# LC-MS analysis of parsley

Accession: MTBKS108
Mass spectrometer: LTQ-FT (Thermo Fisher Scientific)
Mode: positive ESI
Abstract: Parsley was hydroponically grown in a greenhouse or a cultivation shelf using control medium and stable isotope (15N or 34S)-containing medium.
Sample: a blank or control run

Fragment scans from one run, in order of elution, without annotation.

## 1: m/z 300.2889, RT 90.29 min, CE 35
<pre>
1. 94.9798; 1
2. 161.1965; 1
3. 212.0443; 1
4. 216.0993; 2
5. 239.1277; 1
6. 254.0918; 5
7. 254.9457; 1
8. 258.2378; 2
9. 259.0354; 8
10. 259.9183; 1
11. 269.3155; 2
12. 272.0023; 3
13. 282.2379; 100
14. 283.2033; 6
15. 284.2205; 4
</pre>

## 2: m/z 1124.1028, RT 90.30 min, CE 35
<pre>
1. 337.0947; 9
2. 457.0807; 6
3. 523.3633; 13
4. 524.0381; 16
5. 763.5410; 26
6. 802.1907; 16
7. 844.4719; 27
8. 859.8865; 19
9. 890.1353; 33
10. 913.8942; 15
11. 961.9785; 52
12. 975.5031; 7
13. 992.2660; 44
14. 1024.8831; 31
15. 1063.0797; 11
16. 1063.8268; 32
17. 1077.8685; 67
18. 1085.6562; 73
19. 1095.3914; 30
20. 1105.4751; 100
21. 1106.2621; 9
22. 1107.1781; 62
</pre>

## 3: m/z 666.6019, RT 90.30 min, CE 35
<pre>
1. 204.0411; 8
2. 340.8971; 12
3. 365.1990; 10
4. 421.3246; 11
5. 423.7220; 12
6. 450.6795; 7
7. 511.2338; 10
8. 554.5399; 19
9. 577.2355; 10
10. 586.5327; 8
11. 587.3495; 9
12. 606.3791; 22
13. 608.5107; 7
14. 611.8019; 10
15. 630.3128; 13
16. 635.3522; 11
17. 646.0114; 11
18. 647.4875; 11
19. 648.6290; 100
20. 649.6221; 24
21. 650.7432; 18
22. 651.5942; 10
</pre>

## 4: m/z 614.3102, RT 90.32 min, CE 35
<pre>
1. 246.0462; 10
2. 283.1302; 12
3. 313.3681; 12
4. 345.1537; 11
5. 357.8535; 11
6. 425.2435; 13
7. 429.3192; 10
8. 451.6951; 10
9. 538.0392; 24
10. 542.6138; 12
11. 545.0966; 10
12. 557.2097; 23
13. 560.0892; 14
14. 567.9424; 58
15. 569.1361; 17
16. 570.0083; 14
17. 573.0026; 15
18. 578.2340; 15
19. 581.3217; 11
20. 595.4869; 100
21. 596.4059; 92
22. 597.4013; 20
</pre>

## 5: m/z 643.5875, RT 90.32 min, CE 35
<pre>
1. 261.0698; 9
2. 337.4124; 9
3. 367.2265; 17
4. 375.1015; 10
5. 389.2281; 18
6. 391.1902; 9
7. 410.0549; 9
8. 451.6843; 11
9. 455.3405; 8
10. 509.2609; 8
11. 542.6175; 14
12. 553.2031; 8
13. 555.3111; 13
14. 557.6469; 13
15. 567.2853; 10
16. 569.0608; 10
17. 582.4451; 8
18. 596.7695; 32
19. 598.1788; 15
20. 607.4371; 15
21. 625.0588; 100
22. 625.7369; 54
</pre>

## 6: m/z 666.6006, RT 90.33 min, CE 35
<pre>
1. 347.1474; 13
2. 395.4712; 12
3. 398.1937; 11
4. 448.8433; 10
5. 465.3053; 17
6. 485.1265; 14
7. 543.2905; 10
8. 599.4837; 11
9. 603.2755; 12
10. 606.5453; 15
11. 608.6087; 17
12. 620.1663; 39
13. 621.5889; 16
14. 625.5367; 12
15. 631.1373; 16
16. 635.0581; 14
17. 648.0129; 74
18. 648.8537; 100
19. 649.6531; 28
20. 652.3541; 11
21. 657.9998; 13
22. 661.1043; 21
</pre>

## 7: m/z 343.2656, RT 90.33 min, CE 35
<pre>
1. 108.8901; 3
2. 137.1029; 2
3. 143.1721; 2
4. 151.1768; 1
5. 161.0424; 2
6. 165.1407; 1
7. 174.8976; 3
8. 189.1331; 1
9. 202.1975; 2
10. 269.2880; 1
11. 272.8353; 2
12. 297.2670; 4
13. 301.2321; 6
14. 302.1680; 2
15. 315.3191; 3
16. 324.3156; 34
17. 325.3906; 100
18. 326.2221; 2
</pre>

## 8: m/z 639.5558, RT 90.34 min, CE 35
<pre>
1. 219.0674; 8
2. 323.0305; 10
3. 369.3762; 17
4. 371.1226; 16
5. 372.0673; 6
6. 387.2672; 40
7. 388.0502; 9
8. 389.2963; 89
9. 390.2684; 36
10. 406.8453; 37
11. 408.3280; 6
12. 455.3010; 7
13. 550.2991; 7
14. 554.7112; 7
15. 577.7635; 7
16. 594.3361; 12
17. 595.5724; 20
18. 611.3749; 15
19. 621.6415; 100
20. 622.5928; 44
21. 623.3996; 16
22. 639.5566; 11
</pre>

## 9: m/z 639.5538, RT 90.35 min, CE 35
<pre>
1. 201.1369; 7
2. 205.0229; 9
3. 311.3124; 8
4. 312.9490; 7
5. 369.2564; 17
6. 371.3604; 22
7. 387.1871; 31
8. 389.2366; 71
9. 406.3235; 10
10. 406.9645; 35
11. 429.8228; 9
12. 540.4543; 6
13. 556.1080; 5
14. 579.4097; 11
15. 589.8383; 7
16. 593.3362; 10
17. 595.0867; 7
18. 611.5992; 23
19. 612.2731; 5
20. 620.6391; 22
21. 621.5825; 100
22. 622.7770; 8
</pre>

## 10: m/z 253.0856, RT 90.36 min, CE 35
<pre>
1. 109.0870; 5
2. 122.9126; 8
3. 129.0114; 12
4. 151.0814; 100
5. 151.8409; 11
6. 157.0833; 4
7. 168.8953; 6
8. 176.9693; 5
9. 186.2296; 5
10. 189.1679; 6
11. 194.0262; 5
12. 206.9758; 6
13. 211.0865; 11
14. 211.8665; 10
15. 217.2580; 9
16. 225.1794; 22
17. 234.1734; 7
18. 235.1659; 44
19. 236.2545; 7
20. 237.1030; 5
21. 238.0678; 18
22. 239.1141; 9
</pre>

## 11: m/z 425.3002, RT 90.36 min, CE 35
<pre>
1. 244.1164; 5
2. 307.2906; 7
3. 308.8477; 5
4. 311.0477; 5
5. 319.0913; 5
6. 331.3144; 5
7. 337.2800; 8
8. 339.3893; 7
9. 351.3718; 8
10. 361.4084; 6
11. 365.1795; 19
12. 366.2537; 5
13. 367.3651; 10
14. 377.3176; 10
15. 378.8359; 15
16. 379.4673; 20
17. 380.3552; 7
18. 384.1844; 8
19. 389.1675; 9
20. 405.0567; 7
21. 407.3495; 100
22. 408.1758; 17
</pre>

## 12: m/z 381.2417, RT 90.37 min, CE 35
<pre>
1. 153.0340; 2
2. 235.1688; 2
3. 267.3148; 2
4. 268.2581; 2
5. 279.1720; 3
6. 293.2099; 4
7. 294.9738; 4
8. 307.3660; 3
9. 318.2176; 2
10. 319.3669; 4
11. 321.1752; 6
12. 323.0863; 6
13. 325.1267; 2
14. 334.1981; 4
15. 335.2289; 3
16. 340.2679; 2
17. 345.4198; 2
18. 353.0654; 3
19. 361.6946; 2
20. 363.3351; 100
21. 364.2599; 3
22. 371.4203; 4
</pre>

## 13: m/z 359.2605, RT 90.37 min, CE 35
<pre>
1. 106.0303; 3
2. 109.1233; 3
3. 120.8974; 2
4. 135.1213; 2
5. 149.1577; 2
6. 151.0312; 2
7. 157.2059; 1
8. 202.1643; 5
9. 233.2438; 3
10. 251.2607; 24
11. 265.2692; 9
12. 285.2851; 1
13. 299.2658; 1
14. 300.0852; 3
15. 313.1808; 2
16. 315.2625; 4
17. 323.3719; 4
18. 335.0154; 2
19. 341.3404; 100
20. 342.2020; 4
21. 345.2037; 2
22. 349.7086; 2
</pre>

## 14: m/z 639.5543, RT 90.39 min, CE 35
<pre>
1. 205.1861; 8
2. 351.2289; 6
3. 371.3777; 12
4. 383.3906; 6
5. 387.2167; 20
6. 388.3231; 20
7. 389.2936; 43
8. 407.0974; 62
9. 408.1804; 7
10. 451.4346; 6
11. 462.9929; 6
12. 493.4370; 7
13. 521.4233; 6
14. 578.9559; 6
15. 581.4797; 14
16. 593.4451; 13
17. 603.5021; 6
18. 611.4081; 22
19. 620.7029; 35
20. 621.4951; 100
21. 622.1245; 17
22. 639.5504; 10
</pre>

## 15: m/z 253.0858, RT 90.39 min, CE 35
<pre>
1. 95.0649; 4
2. 104.9527; 4
3. 123.1041; 6
4. 128.9769; 10
5. 139.1109; 3
6. 141.0114; 3
7. 151.0295; 100
8. 151.9800; 7
9. 158.9857; 3
10. 171.0922; 5
11. 175.0732; 4
12. 176.9574; 4
13. 185.0838; 3
14. 193.1974; 6
15. 195.1507; 6
16. 197.1730; 20
17. 211.1120; 8
18. 212.0508; 9
19. 217.2366; 8
20. 225.1738; 16
21. 235.1969; 39
22. 238.0074; 11
</pre>

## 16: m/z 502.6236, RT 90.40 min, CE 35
<pre>
1. 187.8779; 10
2. 270.9456; 15
3. 281.1103; 12
4. 281.8677; 14
5. 341.6671; 11
6. 359.4221; 12
7. 404.4409; 14
8. 407.3407; 19
9. 413.4926; 14
10. 444.4353; 14
11. 445.3203; 26
12. 453.4295; 28
13. 457.4878; 18
14. 458.3905; 13
15. 460.6963; 25
16. 466.8661; 21
17. 471.2484; 33
18. 474.9378; 10
19. 481.1165; 20
20. 484.2885; 100
21. 485.4024; 82
22. 494.6613; 13
</pre>

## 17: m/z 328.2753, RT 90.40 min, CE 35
<pre>
1. 95.0139; 3
2. 111.0220; 3
3. 129.0237; 4
4. 130.0806; 3
5. 131.0289; 3
6. 143.1046; 4
7. 151.1437; 2
8. 155.0883; 3
9. 156.0764; 3
10. 157.1181; 2
11. 213.0985; 6
12. 214.2152; 4
13. 226.9417; 6
14. 228.2477; 4
15. 250.2896; 5
16. 268.2193; 2
17. 281.2960; 3
18. 282.3196; 6
19. 291.3201; 4
20. 292.2924; 3
21. 297.1170; 3
22. 310.2586; 100
</pre>

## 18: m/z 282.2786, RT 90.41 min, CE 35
<pre>
1. 94.9867; 7
2. 109.0248; 6
3. 114.1087; 4
4. 121.0529; 5
5. 123.0412; 4
6. 128.1431; 5
7. 135.0782; 9
8. 136.1103; 5
9. 149.0633; 8
10. 151.0637; 4
11. 156.0998; 5
12. 163.1431; 4
13. 164.2046; 10
14. 166.1671; 4
15. 170.0924; 4
16. 177.2093; 8
17. 184.1250; 4
18. 213.2631; 4
19. 223.1798; 4
20. 265.2501; 58
21. 266.2042; 100
22. 267.1682; 6
</pre>

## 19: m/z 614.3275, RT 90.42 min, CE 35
<pre>
1. 282.2497; 17
2. 283.3378; 36
3. 516.5195; 18
4. 521.0949; 19
5. 539.3599; 18
6. 553.0533; 20
7. 553.6883; 41
8. 564.5455; 19
9. 565.5327; 36
10. 566.2441; 17
11. 567.4706; 45
12. 568.3351; 21
13. 572.5300; 17
14. 573.5546; 20
15. 576.8272; 14
16. 578.3206; 24
17. 586.6657; 18
18. 593.8351; 17
19. 594.8920; 17
20. 595.6094; 100
21. 596.6238; 85
22. 597.6948; 33
</pre>

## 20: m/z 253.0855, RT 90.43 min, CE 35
<pre>
1. 108.9852; 6
2. 110.9914; 5
3. 118.9800; 6
4. 120.9781; 5
5. 123.0269; 7
6. 128.9941; 12
7. 139.1682; 6
8. 149.1439; 5
9. 151.0320; 100
10. 151.9704; 7
11. 174.8801; 7
12. 177.1241; 7
13. 179.0454; 6
14. 195.1855; 11
15. 197.1098; 22
16. 211.8474; 23
17. 217.2630; 14
18. 225.1143; 14
19. 232.0326; 5
20. 234.0056; 9
21. 235.2381; 67
22. 237.8480; 23
</pre>

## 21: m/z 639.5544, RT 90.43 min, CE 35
<pre>
1. 204.9968; 6
2. 259.1075; 6
3. 313.0087; 6
4. 354.4219; 5
5. 369.2394; 5
6. 371.3544; 10
7. 387.3012; 23
8. 389.3610; 69
9. 406.7911; 21
10. 467.4146; 6
11. 551.4825; 6
12. 562.3203; 6
13. 565.3388; 11
14. 579.6166; 8
15. 593.1381; 9
16. 595.4570; 6
17. 603.0715; 5
18. 603.9389; 5
19. 611.7078; 28
20. 620.8168; 15
21. 621.4891; 100
22. 622.4786; 9
</pre>

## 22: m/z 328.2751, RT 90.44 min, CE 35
<pre>
1. 108.9681; 2
2. 111.0270; 2
3. 123.1535; 2
4. 129.0144; 5
5. 130.9946; 2
6. 141.0201; 2
7. 143.0870; 2
8. 155.1259; 4
9. 199.1679; 2
10. 213.0841; 4
11. 214.2193; 4
12. 227.1418; 5
13. 228.0534; 5
14. 249.1372; 5
15. 250.1892; 6
16. 281.1064; 3
17. 282.1942; 6
18. 292.3394; 5
19. 296.3350; 2
20. 299.3199; 2
21. 309.2547; 30
22. 310.2742; 100
</pre>

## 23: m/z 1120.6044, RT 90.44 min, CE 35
<pre>
1. 384.4301; 62
2. 524.5699; 98
3. 604.7009; 29
4. 693.8784; 89
5. 803.8681; 76
6. 838.5323; 50
7. 866.7407; 23
8. 949.6589; 55
9. 975.9630; 40
10. 1018.0032; 36
11. 1020.2236; 26
12. 1046.5861; 66
13. 1050.0308; 21
14. 1064.4739; 62
15. 1075.5588; 79
16. 1084.7173; 22
17. 1092.6494; 83
18. 1102.7275; 100
</pre>

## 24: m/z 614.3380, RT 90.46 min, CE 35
<pre>
1. 279.3370; 14
2. 282.3454; 15
3. 299.1954; 15
4. 341.9415; 15
5. 380.9769; 15
6. 389.3733; 18
7. 449.3751; 15
8. 464.7231; 16
9. 467.5363; 21
10. 481.4727; 27
11. 523.4714; 19
12. 543.0148; 29
13. 553.4327; 23
14. 567.6893; 76
15. 568.6859; 44
16. 569.7437; 20
17. 582.4905; 15
18. 585.6061; 13
19. 595.5323; 64
20. 596.6260; 100
21. 597.3601; 63
22. 605.2006; 44
</pre>

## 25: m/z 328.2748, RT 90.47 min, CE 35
<pre>
1. 97.0733; 2
2. 123.1096; 2
3. 128.9911; 4
4. 130.0188; 3
5. 131.0303; 2
6. 141.0177; 2
7. 142.9847; 3
8. 155.0950; 3
9. 213.1689; 4
10. 214.1140; 5
11. 227.1170; 3
12. 228.1814; 3
13. 249.1893; 5
14. 250.1491; 8
15. 281.2616; 2
16. 282.3368; 9
17. 291.2403; 3
18. 292.3419; 7
19. 299.3322; 2
20. 300.2003; 3
21. 309.2344; 25
22. 310.2246; 100
</pre>

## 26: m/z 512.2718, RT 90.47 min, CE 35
<pre>
1. 206.2606; 10
2. 229.9301; 12
3. 236.8251; 12
4. 266.3044; 13
5. 280.8888; 10
6. 282.2341; 25
7. 302.0261; 11
8. 340.1346; 9
9. 363.0905; 12
10. 412.4936; 10
11. 423.3899; 9
12. 424.7372; 17
13. 449.3026; 31
14. 450.0655; 14
15. 451.5101; 14
16. 452.4759; 15
17. 454.6980; 11
18. 466.1609; 41
19. 476.4566; 56
20. 493.5009; 72
21. 494.3922; 100
22. 495.3602; 30
</pre>

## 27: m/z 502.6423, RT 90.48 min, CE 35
<pre>
1. 237.1387; 9
2. 243.2385; 12
3. 253.2824; 16
4. 263.3059; 9
5. 264.0996; 13
6. 273.7282; 14
7. 328.3323; 13
8. 399.7222; 10
9. 403.7715; 10
10. 415.4028; 16
11. 421.3768; 9
12. 425.1854; 11
13. 431.4821; 10
14. 441.1892; 24
15. 443.3865; 25
16. 453.1537; 24
17. 456.9622; 41
18. 459.4292; 25
19. 467.1634; 15
20. 471.1954; 74
21. 484.2903; 100
22. 485.3621; 96
</pre>

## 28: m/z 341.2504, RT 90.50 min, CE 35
<pre>
1. 107.1113; 2
2. 109.0423; 1
3. 116.9345; 1
4. 120.9259; 5
5. 135.1127; 3
6. 142.9875; 3
7. 147.0621; 2
8. 159.1245; 3
9. 169.1345; 2
10. 173.1607; 5
11. 183.0796; 1
12. 187.0937; 4
13. 209.1681; 1
14. 223.2847; 1
15. 245.2317; 1
16. 251.2884; 1
17. 295.2437; 1
18. 299.2700; 2
19. 305.3764; 4
20. 313.2266; 1
21. 323.2659; 100
</pre>

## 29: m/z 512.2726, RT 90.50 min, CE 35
<pre>
1. 203.2187; 8
2. 222.0881; 10
3. 255.1481; 9
4. 294.8670; 8
5. 297.1966; 14
6. 310.2957; 7
7. 351.2779; 11
8. 395.4512; 8
9. 403.3779; 11
10. 424.4081; 11
11. 452.4221; 17
12. 453.7556; 8
13. 463.3860; 14
14. 466.2246; 42
15. 467.2809; 26
16. 470.1251; 11
17. 476.3276; 20
18. 477.3368; 10
19. 481.3990; 11
20. 484.1087; 20
21. 494.5269; 100
22. 495.2969; 17
</pre>

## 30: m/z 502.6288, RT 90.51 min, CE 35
<pre>
1. 197.9149; 12
2. 229.1486; 13
3. 277.0899; 14
4. 323.2036; 16
5. 349.7961; 14
6. 357.1127; 12
7. 359.2362; 42
8. 405.4783; 15
9. 414.3279; 21
10. 415.1224; 26
11. 421.3071; 28
12. 435.2352; 12
13. 438.8387; 18
14. 442.0175; 27
15. 443.0591; 14
16. 456.5141; 24
17. 458.6803; 12
18. 459.4821; 11
19. 461.3370; 12
20. 471.2906; 65
21. 484.5404; 100
22. 485.3605; 33
</pre>
